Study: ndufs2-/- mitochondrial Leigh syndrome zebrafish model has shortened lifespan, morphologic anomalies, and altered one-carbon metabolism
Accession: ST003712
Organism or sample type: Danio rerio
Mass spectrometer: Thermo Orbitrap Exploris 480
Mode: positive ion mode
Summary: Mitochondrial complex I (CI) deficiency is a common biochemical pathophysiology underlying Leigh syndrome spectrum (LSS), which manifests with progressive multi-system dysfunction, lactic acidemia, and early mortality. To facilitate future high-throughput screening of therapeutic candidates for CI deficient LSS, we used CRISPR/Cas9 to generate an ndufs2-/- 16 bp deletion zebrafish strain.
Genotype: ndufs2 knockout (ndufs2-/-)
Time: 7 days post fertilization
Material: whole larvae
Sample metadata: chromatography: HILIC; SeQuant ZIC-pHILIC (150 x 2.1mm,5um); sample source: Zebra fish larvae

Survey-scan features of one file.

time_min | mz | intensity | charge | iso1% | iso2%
7.95 | 606.872 | 9.7e4 | - | - | -
7.97 | 246.145 | 1.1e6 | 1 | 14 | -
7.97 | 240.098 | 6.7e5 | - | - | -
7.97 | 184.073 | 6.3e5 | - | - | -
7.97 | 175.071 | 5.2e5 | - | - | -
7.97 | 327.131 | 4.1e5 | - | - | -
7.97 | 477.071 | 2.3e5 | - | - | -
7.97 | 182.085 | 2.0e5 | - | - | -
7.97 | 610.185 | 1.8e5 | - | - | -
7.97 | 195.113 | 1.7e5 | - | - | -
7.97 | 226.777 | 1.6e5 | - | - | -
7.97 | 269.077 | 1.5e5 | - | - | -
7.97 | 262.106 | 1.3e5 | - | - | -
7.97 | 386.114 | 1.3e5 | - | - | -
8.00 | 649.107 | 9.2e5 | 1 | 20 | -
8.00 | 163.072 | 7.9e5 | - | - | -
8.00 | 333.178 | 5.0e5 | - | - | -
8.00 | 704.089 | 4.9e5 | - | - | -
8.00 | 361.173 | 3.6e5 | - | - | -
8.00 | 308.085 | 2.4e5 | - | - | -
8.00 | 148.097 | 2.3e5 | - | - | -
8.00 | 185.038 | 1.4e5 | - | - | -
8.00 | 386.027 | 1.3e5 | - | - | -
8.00 | 159.113 | 1.0e5 | - | - | -
8.02 | 688.115 | 1.5e6 | 1 | 28 | -
8.02 | 288.120 | 7.9e5 | - | - | -
8.02 | 352.056 | 5.8e5 | - | - | -
8.02 | 270.149 | 3.7e5 | - | - | -
8.02 | 710.097 | 2.9e5 | - | - | -
8.02 | 351.177 | 2.6e5 | - | - | -
8.02 | 203.062 | 2.3e5 | - | - | -
8.02 | 507.134 | 2.2e5 | - | - | -
8.02 | 203.064 | 1.7e5 | - | - | -
8.02 | 726.071 | 1.6e5 | - | - | -
8.02 | 136.022 | 1.5e5 | - | - | -
8.02 | 158.118 | 1.4e5 | - | - | -
8.02 | 311.124 | 1.2e5 | - | - | -
8.02 | 188.092 | 1.1e5 | - | - | -
8.04 | 179.049 | 1.2e6 | - | - | -
8.04 | 248.113 | 1.1e6 | - | - | -
8.04 | 233.060 | 7.1e5 | - | - | -
8.04 | 219.098 | 6.0e5 | - | - | -
8.04 | 266.124 | 5.1e5 | - | - | -
8.04 | 366.145 | 5.0e5 | - | - | -
8.04 | 258.111 | 4.1e5 | - | - | -
8.04 | 162.022 | 3.7e5 | - | - | -
8.04 | 637.158 | 3.4e5 | - | - | -
8.04 | 370.053 | 3.4e5 | - | - | -
8.04 | 136.062 | 3.1e5 | - | - | -
8.04 | 659.140 | 3.1e5 | - | - | -
8.04 | 309.091 | 2.8e5 | - | - | -
8.04 | 973.219 | 2.5e5 | - | - | -
8.04 | 276.120 | 2.2e5 | - | - | -
8.04 | 161.092 | 2.0e5 | - | - | -
8.04 | 399.117 | 1.9e5 | - | - | -
8.04 | 349.068 | 1.4e5 | - | - | -
8.07 | 88.039 | 1.8e6 | - | - | -
8.07 | 309.089 | 7.7e5 | - | - | -
8.07 | 255.098 | 7.4e5 | - | - | -
8.07 | 150.076 | 6.6e5 | - | - | -
8.07 | 83.061 | 5.9e5 | - | - | -
8.07 | 326.109 | 5.7e5 | - | - | -
8.07 | 290.088 | 5.6e5 | - | - | -
8.07 | 615.176 | 4.6e5 | - | - | -
8.07 | 291.065 | 4.2e5 | - | - | -
8.07 | 290.081 | 3.0e5 | - | - | -
8.07 | 245.060 | 2.9e5 | - | - | -
8.07 | 368.030 | 2.7e5 | - | - | -
8.07 | 363.188 | 2.7e5 | - | - | -
8.07 | 313.115 | 2.6e5 | - | - | -
8.07 | 277.140 | 2.1e5 | - | - | -
8.07 | 164.092 | 1.8e5 | - | - | -
8.07 | 333.170 | 1.4e5 | - | - | -
8.07 | 584.358 | 1.3e5 | - | - | -
8.09 | 198.053 | 5.0e5 | - | - | -
8.09 | 254.020 | 3.7e5 | - | - | -
8.09 | 175.075 | 3.1e5 | - | - | -
8.09 | 523.148 | 2.9e5 | - | - | -
8.09 | 233.125 | 2.6e5 | - | - | -
8.09 | 348.091 | 2.4e5 | - | - | -
8.09 | 389.204 | 2.4e5 | - | - | -
8.12 | 157.061 | 1.5e6 | - | - | -
8.12 | 513.140 | 1.3e6 | - | - | -
8.12 | 238.046 | 1.0e6 | - | - | -
8.12 | 491.158 | 4.8e5 | - | - | -
8.12 | 176.069 | 3.2e5 | - | - | -
8.12 | 849.200 | 2.8e5 | - | - | -
8.12 | 531.138 | 2.4e5 | - | - | -
8.12 | 386.160 | 2.2e5 | - | - | -
8.12 | 348.044 | 1.9e5 | - | - | -
8.12 | 364.065 | 1.6e5 | - | - | -
8.12 | 244.166 | 1.5e5 | - | - | -
8.12 | 260.028 | 1.5e5 | - | - | -
8.12 | 274.275 | 1.5e5 | - | - | -
8.12 | 177.087 | 1.3e5 | - | - | -
8.12 | 104.114 | 1.2e5 | - | - | -
8.12 | 553.119 | 1.2e5 | - | - | -
8.14 | 358.138 | 7.7e5 | - | - | -
8.14 | 246.182 | 6.0e5 | - | - | -
8.14 | 317.084 | 4.9e5 | - | - | -
